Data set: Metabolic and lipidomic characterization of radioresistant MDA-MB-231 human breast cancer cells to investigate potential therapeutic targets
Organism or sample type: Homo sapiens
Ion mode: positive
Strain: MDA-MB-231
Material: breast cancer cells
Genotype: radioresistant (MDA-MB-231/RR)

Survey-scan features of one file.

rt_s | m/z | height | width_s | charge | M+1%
4 | 508.6 | 2.5e4 | 4 | - | -
4 | 564.0 | 2.2e4 | 4 | - | -
4 | 795.8 | 2.1e4 | 6 | - | -
4 | 590.7 | 2.1e4 | 4 | - | -
4 | 773.8 | 2.1e4 | 2 | - | -
4 | 791.4 | 1.8e4 | 3 | - | -
4 | 821.5 | 1.9e4 | 5 | - | -
4 | 748.6 | 1.8e4 | 2 | - | -
4 | 821.0 | 1.9e4 | 1 | - | -
4 | 523.3 | 1.9e4 | 4 | - | -
4 | 733.4 | 3.2e4 | 3 | - | -
4 | 608.8 | 2.8e4 | 1 | - | -
4 | 706.6 | 2.1e4 | 5 | - | -
4 | 1054.5 | 2.1e4 | 2 | - | -
4 | 876.5 | 2.0e4 | 2 | 1 | 54
4 | 1086.2 | 2.0e4 | 2 | - | -
4 | 823.6 | 2.0e4 | 3 | - | -
4 | 522.7 | 2.4e4 | 6 | - | -
4 | 1037.6 | 2.3e4 | 6 | - | -
4 | 987.4 | 1.9e4 | 5 | - | -
4 | 783.2 | 1.8e4 | 3 | - | -
4 | 508.6 | 2.9e4 | 5 | - | -
4 | 730.3 | 2.2e4 | 2 | - | -
4 | 640.2 | 1.9e4 | 7 | - | -
4 | 1039.8 | 1.8e4 | 2 | 1 | 104
4 | 608.0 | 1.8e4 | 1 | - | -
4 | 832.2 | 2.9e4 | 2 | - | -
4 | 577.8 | 2.2e4 | 5 | - | -
4 | 766.4 | 2.1e4 | 4 | - | -
4 | 676.2 | 2.0e4 | 8 | - | -
4 | 849.4 | 1.9e4 | 3 | - | -
4 | 807.1 | 1.8e4 | 1 | - | -
5 | 808.7 | 2.7e4 | 4 | - | -
5 | 896.5 | 2.5e4 | 6 | - | -
5 | 590.9 | 2.4e4 | 4 | - | -
5 | 798.3 | 1.9e4 | 3 | - | -
5 | 721.7 | 1.8e4 | 1 | 1 | 73
5 | 896.8 | 2.4e4 | 1 | 1 | 73
5 | 797.1 | 2.2e4 | 3 | - | -
5 | 1168.2 | 2.2e4 | 8 | - | -
